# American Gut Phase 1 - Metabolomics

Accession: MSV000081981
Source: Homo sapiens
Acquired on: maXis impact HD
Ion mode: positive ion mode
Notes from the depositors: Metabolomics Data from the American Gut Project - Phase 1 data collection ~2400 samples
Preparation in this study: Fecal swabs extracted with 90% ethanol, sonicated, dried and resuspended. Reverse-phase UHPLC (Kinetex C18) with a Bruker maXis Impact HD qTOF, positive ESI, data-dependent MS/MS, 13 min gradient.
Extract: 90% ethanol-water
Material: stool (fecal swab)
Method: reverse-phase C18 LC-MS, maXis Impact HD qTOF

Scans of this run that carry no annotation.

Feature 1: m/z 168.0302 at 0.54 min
peak_mz	Abund
84.9591	1.00
143.9974	0.26
168.0284	0.21
151.1020	0.15
138.9971	0.15
102.9700	0.14
157.0473	0.09
125.9856	0.09
111.0805	0.08
105.9631	0.07
126.9740	0.07
139.9782	0.07
85.0424	0.05

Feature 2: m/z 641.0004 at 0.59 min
peak_mz	Abund
641.0060	1.00
602.0229	0.97
270.9237	0.40
483.5906	0.40
598.5592	0.38
561.8980	0.35
517.9630	0.34
387.9174	0.32
588.1312	0.32
125.9901	0.31
289.0037	0.31
438.8272	0.31
448.9516	0.31
504.9762	0.31
604.0438	0.31
638.1642	0.31
371.9634	0.30
433.1334	0.30
580.1426	0.30
591.5163	0.30
603.7870	0.30
406.9796	0.29

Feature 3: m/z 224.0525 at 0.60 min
peak_mz	Abund
162.0571	1.00
174.9969	0.14
200.9821	0.12
207.0545	0.12
159.9698	0.12
206.0510	0.09
184.9104	0.09
190.1186	0.08
190.9593	0.08
166.0147	0.08
221.9362	0.08
177.0112	0.07
151.9574	0.07
149.0229	0.06
152.0619	0.06
164.0354	0.06
206.0890	0.06
207.1133	0.06
197.1324	0.05

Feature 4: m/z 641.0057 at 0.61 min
peak_mz	Abund
425.5215	1.00
602.0291	0.88
582.0162	0.79
466.8745	0.73
557.9534	0.71
249.9411	0.63
310.0200	0.63
164.9321	0.60
426.4707	0.56
452.1539	0.56
472.9329	0.56
497.9959	0.56
209.9148	0.52
530.8774	0.52
147.9488	0.50
169.0114	0.48
638.2442	0.48
413.9827	0.44
603.0148	0.44
611.7045	0.44
347.8863	0.42
412.9136	0.42

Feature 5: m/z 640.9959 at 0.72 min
peak_mz	Abund
602.0180	1.00
640.9984	0.81
396.8523	0.33
499.1088	0.32
562.0402	0.31
290.9315	0.27
357.1037	0.25
480.8426	0.25
386.9281	0.24
534.2267	0.24
267.9359	0.23
309.9483	0.23
498.0063	0.21
555.0314	0.21
446.8729	0.20
521.9988	0.20
507.3453	0.18
580.3305	0.18
596.1804	0.18
121.9901	0.18
396.0579	0.17
417.9646	0.17

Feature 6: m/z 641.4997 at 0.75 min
peak_mz	Abund
602.0275	1.00
229.9250	0.58
603.0151	0.53
622.0192	0.46
641.4903	0.44
276.7779	0.42
268.9262	0.37
290.9821	0.35
561.0679	0.34
561.9637	0.34
201.0213	0.33
232.9213	0.33
537.9736	0.33
563.3698	0.33
353.0172	0.32
590.5269	0.32
267.9391	0.31
471.3960	0.31
213.8897	0.29
510.7776	0.29
254.9321	0.28
434.8302	0.26

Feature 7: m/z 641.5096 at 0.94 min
peak_mz	Abund
602.0265	1.00
517.9899	0.41
545.0173	0.36
412.3975	0.34
611.7302	0.33
487.0795	0.30
350.9475	0.29
275.9906	0.26
316.8464	0.26
269.9326	0.24
480.9364	0.24
620.8797	0.23
292.9741	0.22
395.9667	0.21
534.9652	0.21
544.1031	0.21
562.0084	0.21
372.9757	0.20
405.2299	0.20
552.9036	0.20
589.0741	0.19
596.9676	0.19

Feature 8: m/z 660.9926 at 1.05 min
peak_mz	Abund
590.7303	1.00
641.0082	0.95
576.5529	0.88
267.9371	0.80
615.8622	0.80
571.3563	0.70
396.1503	0.68
260.0499	0.60
518.6505	0.60
547.3854	0.55
430.0877	0.53
648.3646	0.53
191.9559	0.50
417.8090	0.42
624.7046	0.42
318.0300	0.40
468.7462	0.40
602.0296	0.40

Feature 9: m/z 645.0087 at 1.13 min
peak_mz	Abund
645.0123	1.00
603.0188	0.33
350.9614	0.29
641.9955	0.22
540.0001	0.21
563.8404	0.21
601.9617	0.21
520.9961	0.20
632.4739	0.20
603.0928	0.17
609.7167	0.17
641.9556	0.17
453.0286	0.16
518.2021	0.16
583.0261	0.16
336.1301	0.15
641.0263	0.15
521.9588	0.15
455.9611	0.14
588.1327	0.14
608.8409	0.14

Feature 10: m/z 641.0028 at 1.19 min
peak_mz	Abund
641.0031	1.00
602.0148	0.45
604.4278	0.28
364.7977	0.26
622.0313	0.26
509.9118	0.26
507.8617	0.24
538.0038	0.23
582.9318	0.23
212.9190	0.23
620.3008	0.22
551.5981	0.20
517.9981	0.19
540.9745	0.18
620.7242	0.18
541.9962	0.17
603.0275	0.17
389.9628	0.16
428.8492	0.16
519.8071	0.16
604.0359	0.16
148.9676	0.15

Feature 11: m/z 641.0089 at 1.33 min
peak_mz	Abund
641.0005	1.00
602.0319	0.51
417.6815	0.17
605.7573	0.17
590.3995	0.15
268.0132	0.14
252.9373	0.14
637.9692	0.14
456.6973	0.12
505.4122	0.12
194.9105	0.11
544.8440	0.11
561.7690	0.11
603.0464	0.11
331.9518	0.10
332.9234	0.10
526.7686	0.10
540.9662	0.10
274.9409	0.10
525.0576	0.10
595.1661	0.10
314.2118	0.09

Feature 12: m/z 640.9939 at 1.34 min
peak_mz	Abund
602.0178	1.00
603.0303	0.58
333.9464	0.49
481.1570	0.42
601.9531	0.41
292.8479	0.40
323.9364	0.38
460.9558	0.36
594.3812	0.36
492.7494	0.35
533.8731	0.35
248.9209	0.34
633.0034	0.33
341.2349	0.27
449.0194	0.26
455.8377	0.24
599.9649	0.24
508.7390	0.23
618.9832	0.23
517.9849	0.22
521.9954	0.22
622.0242	0.21

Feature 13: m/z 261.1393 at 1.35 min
peak_mz	Abund
234.0076	1.00
114.0202	0.85
81.0338	0.67
113.9611	0.62
202.0325	0.56
220.9579	0.51
234.9342	0.51
239.9787	0.51
129.9834	0.49
243.8981	0.49

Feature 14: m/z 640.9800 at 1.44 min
peak_mz	Abund
602.0228	1.00
538.0123	0.28
129.0623	0.26
582.0112	0.24
413.0070	0.23
192.9749	0.21
247.9353	0.21
622.0404	0.21
378.9583	0.20
274.9400	0.18
145.9582	0.17
521.9641	0.17
186.9543	0.16
214.9151	0.16
308.7911	0.16
477.9968	0.16
637.9564	0.16
389.9489	0.16
333.0149	0.14
505.0039	0.13
601.9581	0.13
207.9384	0.12

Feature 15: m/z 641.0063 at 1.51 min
peak_mz	Abund
641.0066	1.00
602.0180	0.97
533.3441	0.29
603.8544	0.26
321.8626	0.23
553.0930	0.20
462.9927	0.19
268.9982	0.17
298.9909	0.17
555.7375	0.17
269.9350	0.16
364.0394	0.15
393.9652	0.15
459.7784	0.15
538.0187	0.15
562.0099	0.15
290.0107	0.14
458.9886	0.14
427.7924	0.13
529.8183	0.13
228.9149	0.12
227.9337	0.12

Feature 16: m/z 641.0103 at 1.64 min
peak_mz	Abund
641.0018	1.00
602.0203	0.69
428.0291	0.26
518.8300	0.21
299.0113	0.19
309.2191	0.19
523.0020	0.19
597.9584	0.19
612.3568	0.19
271.9418	0.18
494.0236	0.18
293.8351	0.17
594.9979	0.16
392.7488	0.16
482.8952	0.16
313.2028	0.15
332.9105	0.15
388.6870	0.15
437.7154	0.15
186.9611	0.14
248.9211	0.14
300.0967	0.14

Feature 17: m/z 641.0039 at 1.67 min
peak_mz	Abund
641.0042	1.00
602.0219	0.86
383.2020	0.26
603.2217	0.24
582.0208	0.22
517.6234	0.20
490.1042	0.19
248.9796	0.18
386.1429	0.18
437.7847	0.18
562.0085	0.18
521.1671	0.17
303.0652	0.16
619.9398	0.16
250.9969	0.15
230.0724	0.14
548.1603	0.13
228.9168	0.12
600.7872	0.12
521.9982	0.11
621.9981	0.11
246.9424	0.11

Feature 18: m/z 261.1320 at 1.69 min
peak_mz	Abund
261.1332	1.00
244.1108	0.13
132.0993	0.13
205.9313	0.08
233.0516	0.06
114.0575	0.06
183.9041	0.06
240.0023	0.06
86.0923	0.05
215.0232	0.05
152.1048	0.04

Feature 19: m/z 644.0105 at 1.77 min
peak_mz	Abund
644.0088	1.00
641.0074	0.18
602.0278	0.08
641.5010	0.06
243.9341	0.04
376.9562	0.03
515.9506	0.03
503.5566	0.03
440.9403	0.03
266.8963	0.03
401.1799	0.03
576.3906	0.03
123.9939	0.03
567.9821	0.03
571.4037	0.02
524.4557	0.02
582.0033	0.02
584.8665	0.02
517.9739	0.02
606.0754	0.02
413.9840	0.02
600.9731	0.02

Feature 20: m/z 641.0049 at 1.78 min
peak_mz	Abund
641.0066	1.00
602.0288	0.62
540.0081	0.27
448.0636	0.20
603.0289	0.20
531.0409	0.19
183.9525	0.17
382.8389	0.16
454.9808	0.15
456.0344	0.15
455.9807	0.14
575.9571	0.14
586.8500	0.14
277.0968	0.14
282.9087	0.14
498.0079	0.14
435.9637	0.13
349.7398	0.13
538.4898	0.13
240.9109	0.12
247.9239	0.12
437.0616	0.12

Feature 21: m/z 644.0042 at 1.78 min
peak_mz	Abund
644.0093	1.00
641.0135	0.18
602.0185	0.18
641.5089	0.15
436.2096	0.07
455.9799	0.07
569.5493	0.06
533.9143	0.06
322.9596	0.06
538.0031	0.06
281.8991	0.05
603.0142	0.05
446.7518	0.05
639.9860	0.05
245.9301	0.05
338.8822	0.05
352.0282	0.05
602.4318	0.05
641.5723	0.05
496.4081	0.04
564.0702	0.04
519.9888	0.04

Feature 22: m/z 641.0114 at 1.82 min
peak_mz	Abund
602.0218	1.00
641.0060	0.84
563.4991	0.33
619.9767	0.29
488.0748	0.24
539.5031	0.24
582.0123	0.24
508.4735	0.20
121.1002	0.20
127.9904	0.20
203.0187	0.20
455.9953	0.19
543.9896	0.19
227.9569	0.17
373.9642	0.17
602.9874	0.17
333.9604	0.15
517.9995	0.15
520.0203	0.15
556.8881	0.15
436.8587	0.15
518.9992	0.13

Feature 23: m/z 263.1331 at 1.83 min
peak_mz	Abund
261.1303	1.00
245.2387	0.06
222.0747	0.05
258.0249	0.05
244.8992	0.05
261.0044	0.04
220.0203	0.04
235.8989	0.03

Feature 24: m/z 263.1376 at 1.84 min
peak_mz	Abund
261.1312	1.00
263.1342	0.35
233.9381	0.07
261.0757	0.05
74.9178	0.05
221.0372	0.04
200.9461	0.04
181.0528	0.03
219.0554	0.03
260.1267	0.03
173.0079	0.03
222.0056	0.03
189.0010	0.03
192.0632	0.03
193.0681	0.02
131.0832	0.02
258.7428	0.02

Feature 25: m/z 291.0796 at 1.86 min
peak_mz	Abund
291.0812	1.00
289.0890	0.56
231.0857	0.17
203.0634	0.14
265.0915	0.11
215.9250	0.09
221.0650	0.09
280.9508	0.09
137.1311	0.08
180.8938	0.07
205.0516	0.07
259.0115	0.07
262.0227	0.07
163.0031	0.06
273.0921	0.06
159.0347	0.06
164.9468	0.06
189.0404	0.06
213.1637	0.06
284.9457	0.06
201.0005	0.06
269.2399	0.05

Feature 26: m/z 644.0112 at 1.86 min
peak_mz	Abund
644.0098	1.00
602.0160	0.11
641.0120	0.09
641.4915	0.08
339.0102	0.05
288.7854	0.04
492.9953	0.04
223.9366	0.04
307.2651	0.04
379.1741	0.04
642.0270	0.04
312.9917	0.04
586.9635	0.04
410.7368	0.04
583.9846	0.04
604.8047	0.04
608.9296	0.04
412.0031	0.03
547.0262	0.03
308.9832	0.03
622.0238	0.03
526.9349	0.03

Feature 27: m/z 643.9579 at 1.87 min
peak_mz	Abund
602.0253	1.00
641.0076	0.63
641.5002	0.36
626.0069	0.31
642.0570	0.31
312.9338	0.29
603.0247	0.28
521.9880	0.27
562.0138	0.26
233.0002	0.25
584.4536	0.24
322.0138	0.23
374.9612	0.23
393.9814	0.23
248.9186	0.22
569.7947	0.22
288.9008	0.20
301.0065	0.20
386.0201	0.20
478.9384	0.20
539.8252	0.20
540.9712	0.18

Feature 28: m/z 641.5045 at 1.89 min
peak_mz	Abund
602.0229	1.00
641.5013	0.28
283.3267	0.27
351.9611	0.24
582.0327	0.20
517.9906	0.18
390.0381	0.18
502.9993	0.18
541.0186	0.16
367.9857	0.16
632.1265	0.15
283.0338	0.15
296.9442	0.15
577.9543	0.15
473.9411	0.14
460.2490	0.13
545.7775	0.13
474.6635	0.13
480.8973	0.13
268.9792	0.12
296.0137	0.12
553.0549	0.12

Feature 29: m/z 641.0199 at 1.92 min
peak_mz	Abund
602.0297	1.00
641.0131	0.69
171.9507	0.22
518.0068	0.21
269.9377	0.16
370.9593	0.16
473.1017	0.16
562.0549	0.15
550.8743	0.15
327.1056	0.14
254.9230	0.14
465.2153	0.14
167.9363	0.13
431.1625	0.13
455.9852	0.13
474.0034	0.13
498.1442	0.13
521.9943	0.13
182.9008	0.13
227.9277	0.12
272.9355	0.12
499.9992	0.12

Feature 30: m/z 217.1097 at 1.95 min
peak_mz	Abund
187.9906	1.00
176.0803	0.95
203.9625	0.90
172.9530	0.62
176.9867	0.57
174.9614	0.55
100.9913	0.52
144.0852	0.38

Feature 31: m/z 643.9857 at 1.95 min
peak_mz	Abund
640.9952	1.00
641.5050	0.74
387.8552	0.48
582.0099	0.44
525.8183	0.34
231.9984	0.31
285.9500	0.31
504.0110	0.31
249.9666	0.30
243.9301	0.26
602.0297	0.26
266.9316	0.24
560.9602	0.24
356.9302	0.23
539.9976	0.23
556.4393	0.23
234.0407	0.22
607.2081	0.22
504.7569	0.20
600.4482	0.20
477.9962	0.19
290.9308	0.18

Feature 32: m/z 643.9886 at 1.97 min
peak_mz	Abund
602.0204	1.00
640.9957	0.56
622.0369	0.20
303.0015	0.18
283.9169	0.17
641.8577	0.17
642.0095	0.17
235.9668	0.16
607.7885	0.16
293.7933	0.15
614.0653	0.15
635.9709	0.15
636.7339	0.15
641.5103	0.15
327.8845	0.14
372.8195	0.14
582.0222	0.14
455.9840	0.14
505.7167	0.14
563.0076	0.14
459.9581	0.13
401.8107	0.12

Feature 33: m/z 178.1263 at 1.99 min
peak_mz	Abund
119.0507	1.00
89.0590	0.42
98.9775	0.38
84.9614	0.33
132.0078	0.33
91.0523	0.30
159.9422	0.30
172.9444	0.30
121.0670	0.28
140.9979	0.22

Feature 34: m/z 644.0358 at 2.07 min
peak_mz	Abund
641.0016	1.00
641.5046	0.54
602.0217	0.40
622.0502	0.28
203.0073	0.26
642.5156	0.25
582.0018	0.23
347.9807	0.22
565.1934	0.22
403.0446	0.21
561.9965	0.21
613.9379	0.21
335.9299	0.20
490.4565	0.20
418.9487	0.20
545.8961	0.20
472.9929	0.19
327.0089	0.18
345.9104	0.18
479.9905	0.18
145.0813	0.17
432.8963	0.17

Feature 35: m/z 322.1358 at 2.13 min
peak_mz	Abund
320.1429	1.00
188.1242	0.21
307.0260	0.18
85.1026	0.17
228.8504	0.17
237.0006	0.16
127.0537	0.15
225.1941	0.15
226.9811	0.15
278.0962	0.14
165.0721	0.14
189.0397	0.14
234.8786	0.13
320.0871	0.13
277.0983	0.12
203.0974	0.11
211.9086	0.11
157.0166	0.11
215.1411	0.11
291.0629	0.11

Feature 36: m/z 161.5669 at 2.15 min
peak_mz	Abund
139.0527	1.00
126.0462	0.71
135.0484	0.48
113.0300	0.19
116.9695	0.18
139.9673	0.16
106.0293	0.15
103.0752	0.14
104.0317	0.14
134.0006	0.13
148.0534	0.13
117.0733	0.12
145.0007	0.11
137.9854	0.11

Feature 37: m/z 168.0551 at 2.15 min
peak_mz	Abund
168.0561	1.00
84.9598	0.49
139.0522	0.25
125.9836	0.11
145.0036	0.11
136.0535	0.10
113.0365	0.10
102.9678	0.09
150.0500	0.09
148.0576	0.09
160.9888	0.09
110.0053	0.09
151.0937	0.08
90.9457	0.08
133.0329	0.07
146.9759	0.07
149.9741	0.07
162.0023	0.06
125.9610	0.05
126.9671	0.05
126.9891	0.05
143.9984	0.05

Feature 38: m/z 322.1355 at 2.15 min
peak_mz	Abund
320.1386	1.00
319.1379	0.06
261.1293	0.05
262.1384	0.05
233.0852	0.04
301.0687	0.04
304.1420	0.03
184.0655	0.03
159.0308	0.03
224.0261	0.03
255.0349	0.03
219.9812	0.02
299.8927	0.02
143.0715	0.02
251.0734	0.02
130.8911	0.02
247.0272	0.02

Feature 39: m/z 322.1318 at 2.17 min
peak_mz	Abund
320.1391	1.00
262.1306	0.05
319.1319	0.02
229.0047	0.02

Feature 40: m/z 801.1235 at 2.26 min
peak_mz	Abund
644.0117	1.00
645.0068	0.18
158.1169	0.13
343.1082	0.11
290.9254	0.09
307.7922	0.09
345.0603	0.09
560.8823	0.08
592.5112	0.08
726.3317	0.08
565.7357	0.07
450.8874	0.07
478.0373	0.07
289.0067	0.07
410.7375	0.07
561.1082	0.07
613.8663	0.07
740.8263	0.07
454.4763	0.06
611.0321	0.06
224.9386	0.06
532.7454	0.06

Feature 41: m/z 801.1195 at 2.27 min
peak_mz	Abund
644.0117	1.00
180.1011	0.16
660.9614	0.12
337.2014	0.11
232.0965	0.11
250.1037	0.11
293.0096	0.10
663.1219	0.10
144.0653	0.09
304.0812	0.09
648.7379	0.09
239.0306	0.09
267.1245	0.09
158.1231	0.09
470.9853	0.09
344.0767	0.08
534.2149	0.08
567.1558	0.08
376.0780	0.08
429.1054	0.08
720.0844	0.08
709.0460	0.08

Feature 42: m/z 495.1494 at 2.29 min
peak_mz	Abund
495.1490	1.00
375.2099	0.07
339.1803	0.04
471.0189	0.04
415.2014	0.04
431.0454	0.04
441.0697	0.03
474.2148	0.03
373.2146	0.03
335.1073	0.03
349.1408	0.03
460.1516	0.03
476.2824	0.03
353.1135	0.03
471.3618	0.03
397.2552	0.03
406.1180	0.03
472.1827	0.03
493.1638	0.03
244.0617	0.03
449.5385	0.03
469.1958	0.03

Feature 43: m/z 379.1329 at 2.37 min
peak_mz	Abund
379.1358	1.00
377.1425	0.96
319.1357	0.22
177.0447	0.09
207.0509	0.07
251.0803	0.06
320.1377	0.04
233.0706	0.04
321.1259	0.04
145.0161	0.03
277.0932	0.03
151.9833	0.03
203.0599	0.03
204.9872	0.03
253.1563	0.03
143.1117	0.03
362.1922	0.03
377.2877	0.03
116.0015	0.03
204.0580	0.03
297.0370	0.03
339.9831	0.03

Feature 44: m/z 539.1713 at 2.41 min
peak_mz	Abund
539.1763	1.00
419.2309	0.07
388.1168	0.04
321.1629	0.04
536.7742	0.04
197.0548	0.03
310.9240	0.03
425.7576	0.03
518.1387	0.03
521.6571	0.03
331.1725	0.03
488.8829	0.03
299.0762	0.03
360.0020	0.03
521.2441	0.03
254.0840	0.03
374.3537	0.03
352.6994	0.03
477.4117	0.03
144.9318	0.03
390.1659	0.03
438.2467	0.03

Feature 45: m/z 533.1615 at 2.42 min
peak_mz	Abund
437.2327	1.00
438.2383	0.57
533.1568	0.49
453.2003	0.29
233.0702	0.20
438.1804	0.12
211.9375	0.12
163.0290	0.11
233.9243	0.11
250.8937	0.11
480.1053	0.11
517.1874	0.10
309.1951	0.09
371.2292	0.09
220.0921	0.09
213.0773	0.08
314.8928	0.08
259.0833	0.08
189.0446	0.08
304.9987	0.08
531.2297	0.08
531.1642	0.07

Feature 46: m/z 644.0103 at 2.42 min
peak_mz	Abund
644.0156	1.00
641.0045	0.64
602.0176	0.23
641.5048	0.19
455.9879	0.16
567.0925	0.13
399.8381	0.10
425.9509	0.08
540.0021	0.07
637.3729	0.07
460.6923	0.07
417.9618	0.07
158.9699	0.06
518.0165	0.06
244.9436	0.06
311.9582	0.06
207.9815	0.06
330.9443	0.06
351.9541	0.06
396.9656	0.06
535.9321	0.06
641.2701	0.06

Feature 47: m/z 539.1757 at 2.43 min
peak_mz	Abund
539.1736	1.00
419.2376	0.11
375.1969	0.06
239.0896	0.05
420.2278	0.04
319.0015	0.04
286.9653	0.04
142.9362	0.03
537.2698	0.03
312.9215	0.03
519.0638	0.03
237.0685	0.03
437.9404	0.03
490.5648	0.03
523.2573	0.03
526.7108	0.03
430.5004	0.03
339.1465	0.03
171.0639	0.03
537.1489	0.03
281.1087	0.03
311.0633	0.03

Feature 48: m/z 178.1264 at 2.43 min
peak_mz	Abund
178.1226	1.00
119.0509	0.16
154.0311	0.14
172.1059	0.10
136.9312	0.08
135.9443	0.07
150.9689	0.07
155.9732	0.07
137.0603	0.05
166.0756	0.04

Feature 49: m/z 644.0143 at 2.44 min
peak_mz	Abund
644.0107	1.00
641.0116	0.25
641.4905	0.13
602.0165	0.08
425.0374	0.05
610.0107	0.05
538.0170	0.04
246.9254	0.04
612.3550	0.04
358.9183	0.04
411.9369	0.04
391.0167	0.04
381.7057	0.04
642.0040	0.04
289.0117	0.04
188.0971	0.04
349.1301	0.04
562.2389	0.04
175.0295	0.03
204.9742	0.03
254.9274	0.03
455.0810	0.03

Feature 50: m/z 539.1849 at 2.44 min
peak_mz	Abund
419.2238	1.00
235.0126	0.64
493.2688	0.64
116.0011	0.55
275.0350	0.55
498.9721	0.55
499.8398	0.55
394.1644	0.47
435.1137	0.47
459.2803	0.47
504.2433	0.47
161.1333	0.45
324.0006	0.45
239.0880	0.44
421.1296	0.44
537.2070	0.44
138.0229	0.42
183.1038	0.42
265.1032	0.42
310.1340	0.42
337.2031	0.42
407.7144	0.42

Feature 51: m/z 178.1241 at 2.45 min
peak_mz	Abund
178.1232	1.00
91.0528	0.10
158.9660	0.10
119.0488	0.07
148.9611	0.06
132.0047	0.06
114.9675	0.05
149.0112	0.05
150.0153	0.04
141.9373	0.04

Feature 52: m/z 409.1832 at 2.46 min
peak_mz	Abund
409.1820	1.00
407.1899	0.74
363.1655	0.07
338.2194	0.05
195.9402	0.05
163.0888	0.04
85.0285	0.04
166.0990	0.04
229.9217	0.04
328.8963	0.04
364.1673	0.03
365.1758	0.03
189.1651	0.03
407.1289	0.03
189.1398	0.03
333.2456	0.03
361.9758	0.03
363.0052	0.03
243.9425	0.03
339.2135	0.02
330.1531	0.02
349.1825	0.02

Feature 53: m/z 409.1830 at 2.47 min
peak_mz	Abund
409.1832	1.00
407.1882	0.25
231.9663	0.01
385.9959	0.01
277.0978	0.01
383.9821	0.01
316.7066	0.01
317.9472	0.01
371.0790	0.01
321.1217	0.01
359.4020	0.01
196.9954	0.01
263.0981	0.01
349.1758	0.01
383.9596	0.01
399.0043	0.01
281.0338	0.01
295.1037	0.01
354.0732	0.01
140.0617	0.01
199.0103	0.01
306.1866	0.01

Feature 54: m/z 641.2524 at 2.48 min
peak_mz	Abund
371.2281	1.00
133.0858	0.19
372.2313	0.18
89.0602	0.13
156.0126	0.10
271.0345	0.09
177.1122	0.09
327.2022	0.03
221.1401	0.02
283.1779	0.02

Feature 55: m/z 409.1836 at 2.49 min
peak_mz	Abund
407.1883	1.00
409.1833	0.61
349.1824	0.13

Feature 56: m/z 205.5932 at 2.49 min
peak_mz	Abund
183.0781	1.00
161.0642	0.73
189.0430	0.27
163.0277	0.26
139.0507	0.21
145.0198	0.16
148.0575	0.14
108.0460	0.14
171.9836	0.09
100.9874	0.08
126.0440	0.06
96.0945	0.06
183.1039	0.06
163.0491	0.05
184.0810	0.05
117.0323	0.05
140.0593	0.05
141.0548	0.04
149.1351	0.04
152.0577	0.04
160.0543	0.04
203.0184	0.04

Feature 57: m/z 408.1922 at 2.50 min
peak_mz	Abund
408.1919	1.00
349.1824	0.51
350.1866	0.08

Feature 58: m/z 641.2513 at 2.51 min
peak_mz	Abund
371.2287	1.00
372.2288	0.15
133.0843	0.15
89.0592	0.09
271.0290	0.09
156.0105	0.05
177.1141	0.04
371.1613	0.03
373.2294	0.02
272.0263	0.02

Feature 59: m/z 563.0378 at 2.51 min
peak_mz	Abund
293.0156	1.00
481.2623	0.23
294.0141	0.12
482.2622	0.10
271.0324	0.06
311.0251	0.05
434.9709	0.04
295.0162	0.04
312.9946	0.03
483.2749	0.03
169.1245	0.03
310.9917	0.03
291.8923	0.03
292.9457	0.03
175.0587	0.03
133.1025	0.03
253.9930	0.03
326.9796	0.03
245.1532	0.03
537.7509	0.03
296.0192	0.02
344.3253	0.02

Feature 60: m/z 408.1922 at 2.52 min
peak_mz	Abund
408.1923	1.00
349.1829	0.53
350.1891	0.09

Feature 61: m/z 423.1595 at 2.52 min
peak_mz	Abund
421.1694	1.00
423.1578	0.78
363.1636	0.13
364.1635	0.08
207.0540	0.07
233.0703	0.05
189.0395	0.04
321.1213	0.03
319.1380	0.03
365.0556	0.02

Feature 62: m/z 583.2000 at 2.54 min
peak_mz	Abund
583.2007	1.00
463.2546	0.42
483.2782	0.11
209.1243	0.10
558.0104	0.10
429.1595	0.08
513.1666	0.07
552.2895	0.07
406.9296	0.07
456.0084	0.07
100.0462	0.07
430.1013	0.07
150.1178	0.06
265.0978	0.06
269.9352	0.06
429.1130	0.06
518.7025	0.06
237.0571	0.06
436.1362	0.06
524.3423	0.06
133.0986	0.05
465.0465	0.05

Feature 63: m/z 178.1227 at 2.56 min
peak_mz	Abund
178.1240	1.00
119.0504	0.17
155.9756	0.07
157.0278	0.06
122.0185	0.05
146.9520	0.05
154.9420	0.05
91.0496	0.04
120.0541	0.04
152.9687	0.04
154.9657	0.04
136.9327	0.03
